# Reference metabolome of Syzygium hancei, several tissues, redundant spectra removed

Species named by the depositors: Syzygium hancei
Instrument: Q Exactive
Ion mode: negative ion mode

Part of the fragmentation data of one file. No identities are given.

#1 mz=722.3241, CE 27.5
61.988 100

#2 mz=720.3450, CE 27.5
61.988 100

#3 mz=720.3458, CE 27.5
59.014 3
61.988 52
71.014 3
80.965 2
85.029 2
96.960 4
99.009 2
101.024 2
107.014 3
111.009 2
123.009 12
125.025 16
139.004 5
140.012 3
151.004 7
168.007 3
169.014 17
181.123 2
207.102 2
209.118 9
211.025 3
225.113 4
243.123 2
271.046 3
627.341 2
657.349 100
658.352 20
689.340 12

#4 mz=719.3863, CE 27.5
59.014 4
61.988 12
71.014 2
81.035 1
83.014 2
83.050 5
84.022 1
89.025 2
101.025 3
113.025 1
125.097 3
161.046 1
163.113 4
165.128 2
171.103 2
191.108 3
209.118 100
210.121 7
227.129 11
235.082 3
253.093 12
273.171 84
274.174 6
445.209 1
465.288 2
509.262 2

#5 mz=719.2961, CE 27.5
59.014 2
61.988 100
71.014 9
78.986 4
79.957 11
80.965 55
85.030 2
87.009 2
94.981 13
96.960 2
97.030 2
101.024 2
106.981 3
122.976 2
125.024 3
134.976 4
148.992 5
152.986 4
164.987 9
185.118 3
197.118 3
206.997 2
209.118 9
211.134 25
212.137 2
225.007 17
447.222 2
719.295 76

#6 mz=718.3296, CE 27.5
61.988 100
197.118 4
211.134 4
300.999 1

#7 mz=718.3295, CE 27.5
61.988 100

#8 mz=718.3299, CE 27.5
61.988 100
211.134 1

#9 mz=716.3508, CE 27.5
59.014 1
61.988 100
171.103 1

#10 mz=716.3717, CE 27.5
61.988 100

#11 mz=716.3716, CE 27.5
61.988 100

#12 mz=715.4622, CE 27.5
170.005 1
183.012 27
184.017 2
197.028 1
216.009 1
325.184 100
326.187 10

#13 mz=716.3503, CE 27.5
59.014 1
61.988 100
171.103 1

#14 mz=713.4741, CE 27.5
72.046 1
271.046 1
677.491 3
678.499 1
713.474 100

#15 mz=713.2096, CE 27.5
59.014 2
61.988 17
65.003 2
96.960 3
107.014 6
109.030 3
116.929 2
121.030 4
125.025 3
151.004 20
163.004 3
169.015 3
178.999 10
227.035 3
243.030 7
255.030 20
271.025 39
272.030 4
283.025 3
300.028 64
301.002 5
301.035 100
302.038 8
411.167 3
463.089 21
464.090 2
505.353 4
713.208 32

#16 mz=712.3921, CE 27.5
59.014 1
61.988 100
88.988 1
125.025 2
209.119 1
488.346 1
489.351 1
490.353 1

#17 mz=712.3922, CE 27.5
61.988 100
488.346 1
489.350 1
490.352 1

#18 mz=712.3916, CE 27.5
61.988 100
490.358 1

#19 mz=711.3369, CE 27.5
59.014 8
61.988 100
71.014 3
85.030 1
88.988 2
96.960 4
101.024 2
125.024 3
190.027 2
197.118 7
201.113 4
205.051 2
209.118 18
211.134 19
212.137 2
227.129 5
253.093 2
297.976 2
300.998 2
343.044 2
445.204 2
447.227 5
487.341 3
488.345 4
489.353 10
631.332 3
639.341 2
711.341 10

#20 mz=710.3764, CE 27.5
59.014 1
61.988 100

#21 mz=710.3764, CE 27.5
61.988 100

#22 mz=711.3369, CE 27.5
59.014 8
61.988 100
71.014 3
85.030 1
88.988 2
96.960 4
101.024 2
125.024 3
190.027 2
197.118 7
201.113 4
205.051 2
209.118 18
211.134 19
212.137 2
227.129 5
253.093 2
297.976 2
300.998 2
343.044 2
445.204 2
447.227 5
487.341 3
488.345 4
489.353 10
631.332 3
639.341 2
711.341 10

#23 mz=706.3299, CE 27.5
61.988 100

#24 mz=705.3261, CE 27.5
59.014 4
61.988 100
71.014 31
83.050 4
89.025 3
101.025 3
109.066 4
161.045 4
163.113 3
171.103 4
197.118 8
207.102 8
209.118 52
211.134 19
223.134 61
224.136 3
225.113 9
227.129 17
253.092 10
313.783 3
419.233 3
445.207 3
459.223 15
461.201 3
563.035 3
651.339 5
673.342 4
705.328 24

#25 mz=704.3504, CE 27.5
61.988 100
211.134 1
212.137 1

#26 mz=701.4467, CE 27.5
79.958 1
96.960 1
170.004 1
183.012 28
184.019 2
197.028 1
216.010 1
309.177 1
311.169 100
312.172 8

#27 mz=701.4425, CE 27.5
51.987 1
57.034 1
58.088 1
73.919 1
91.072 1
95.014 2
111.045 1
111.878 1
124.016 4
125.024 1
139.040 2
151.004 2
152.011 2
165.019 2
166.027 3
179.035 10
193.051 1
209.119 6
214.801 1
227.129 2
253.091 2
255.233 10
313.254 22
314.257 3
343.191 40
344.195 6
357.243 100
358.246 12

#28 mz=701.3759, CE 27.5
59.014 5
61.988 21
71.014 4
73.030 1
80.027 2
80.965 2
83.050 3
85.030 2
87.009 1
89.024 3
101.024 3
113.025 2
163.113 2
171.103 1
193.160 1
199.134 2
209.118 60
210.122 3
219.139 2
227.128 7
235.082 2
237.150 100
238.153 7
253.093 9
255.160 15
275.165 1
503.337 4
665.357 1

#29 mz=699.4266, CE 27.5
57.034 2
61.988 3
65.003 2
81.035 7
83.014 1
95.014 1
107.013 1
124.017 1
125.025 5
151.004 1
152.012 1
166.027 1
209.118 5
253.218 6
255.233 1
273.186 1
297.224 1
313.218 10
314.221 1
339.199 2
340.203 2
341.214 7
357.207 100
358.210 12

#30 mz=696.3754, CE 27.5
61.988 100
171.103 1

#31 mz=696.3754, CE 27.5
61.988 100

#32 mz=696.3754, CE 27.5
61.988 100
171.103 1

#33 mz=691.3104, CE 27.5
59.014 4
61.988 17
68.063 3
71.014 5
78.959 9
152.995 5
207.103 3
209.118 100
210.122 7
211.133 3
227.129 12
235.082 9
253.093 6
322.660 3
328.053 3
445.206 6
691.303 16

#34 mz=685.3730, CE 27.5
59.013 2
61.987 13
61.991 2
71.013 1
96.959 1
101.024 1
123.008 2
125.024 4
135.044 1
139.003 1
151.003 1
161.024 1
169.014 4
193.049 3
197.023 8
209.117 2
221.117 1
239.127 1
487.343 100
488.347 18
523.292 1
685.366 29

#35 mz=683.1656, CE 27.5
79.957 3
95.952 2
96.960 51
249.080 100
250.084 5

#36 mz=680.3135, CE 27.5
61.988 100

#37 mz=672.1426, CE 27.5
61.988 4
65.004 1
96.960 2
107.014 1
108.022 1
121.030 1
136.991 1
148.017 1
151.004 8
169.014 2
178.999 3
192.006 1
227.034 2
243.030 7
254.023 2
255.030 23
271.025 51
272.030 5
281.312 1
299.021 3
300.028 93
301.032 12
302.038 1
316.023 4
511.141 1
554.725 1
609.146 100
610.149 14

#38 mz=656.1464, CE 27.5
52.974 1
55.941 1
61.988 11
96.960 3
116.929 5
125.025 2
151.003 4
169.014 4
178.999 3
199.840 1
227.035 1
233.780 1
243.030 7
251.888 1
254.022 3
255.030 21
256.034 2
271.025 50
271.054 2
272.030 4
299.020 2
300.028 100
301.032 11
593.151 90
594.155 15

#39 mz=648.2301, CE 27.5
61.988 100
96.960 2
125.025 1
169.015 2

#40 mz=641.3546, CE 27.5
59.014 1
71.014 1
101.024 1
183.139 6
193.123 2
211.134 100
212.138 5
235.082 1
253.093 3
447.223 5

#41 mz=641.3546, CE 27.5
59.014 1
71.014 1
101.024 1
183.139 6
193.123 2
211.134 100
212.138 5
235.082 1
253.093 3
447.223 5

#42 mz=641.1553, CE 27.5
59.014 2
61.988 8
71.014 2
96.960 3
101.024 1
109.030 2
125.024 2
133.030 4
134.038 3
136.053 5
137.025 8
139.040 2
149.061 2
153.019 2
161.025 11
165.092 3
178.027 2
193.051 100
194.054 4
197.119 2
209.117 2
225.113 1
447.097 4
479.339 11
517.208 5
561.198 11
562.202 2
641.154 11

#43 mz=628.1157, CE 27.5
61.988 6
88.988 1
108.022 1
125.024 1
148.017 1
151.004 5
169.014 2
178.999 4
226.028 1
227.035 2
243.029 8
254.022 1
255.030 21
256.034 2
271.025 50
272.029 4
299.022 1
300.028 100
301.033 10
538.201 2
539.215 2
565.120 100
566.124 13

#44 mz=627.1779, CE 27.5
96.960 3
108.022 55
109.030 9
151.040 1
152.012 46
153.020 24
154.023 1
163.040 2
165.019 1
285.062 100
286.065 5
301.000 4

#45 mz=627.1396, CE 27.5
59.014 1
61.988 4
96.960 4
125.024 1
134.037 4
135.045 100
136.049 4
151.004 1
169.014 2
179.035 80
180.039 3
447.096 5
503.192 3
547.183 5
627.140 22

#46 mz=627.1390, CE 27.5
59.014 3
61.988 14
71.014 3
89.025 1
96.960 7
101.025 2
113.025 1
121.030 3
123.009 1
125.025 4
134.037 3
135.045 100
136.049 4
151.004 2
151.077 2
161.024 2
165.019 4
169.014 4
179.035 79
179.108 2
180.039 3
209.119 2
367.139 1
447.097 4
465.321 1
503.195 2
547.183 6
627.139 34

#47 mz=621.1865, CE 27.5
61.988 2
79.957 4
96.960 100
117.056 1
123.009 1
125.025 3
151.004 1
169.014 3
211.025 1
271.046 1
329.139 1
523.219 8
603.246 2

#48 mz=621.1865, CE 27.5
61.988 2
79.957 4
96.960 100
117.056 1
123.009 1
125.025 3
151.004 1
169.014 3
211.025 1
271.046 1
329.139 1
523.219 8
603.246 2

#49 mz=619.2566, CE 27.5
78.959 15
95.014 2
122.970 1
152.011 2
152.996 8
209.119 4
255.233 13
363.122 3
365.019 1
383.225 2
391.226 3
401.139 1
415.158 4
416.164 14
429.173 2
430.183 2
459.183 100
460.188 12
473.199 13
474.207 6
503.171 3
518.196 40
519.200 7
532.211 8
533.220 96
534.224 11
587.232 4
619.257 79

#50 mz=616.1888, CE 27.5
59.014 5
61.988 6
71.014 3
89.025 2
95.014 2
96.960 3
101.024 1
107.014 3
111.009 2
123.009 9
125.024 16
139.004 3
140.012 2
151.004 7
151.041 2
165.019 2
168.007 3
169.015 20
211.025 6
271.046 8
275.019 2
301.000 8
302.002 2
313.058 1
454.188 2
523.178 3
553.193 100
554.197 11

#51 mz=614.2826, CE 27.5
59.014 1
61.988 100
551.254 1
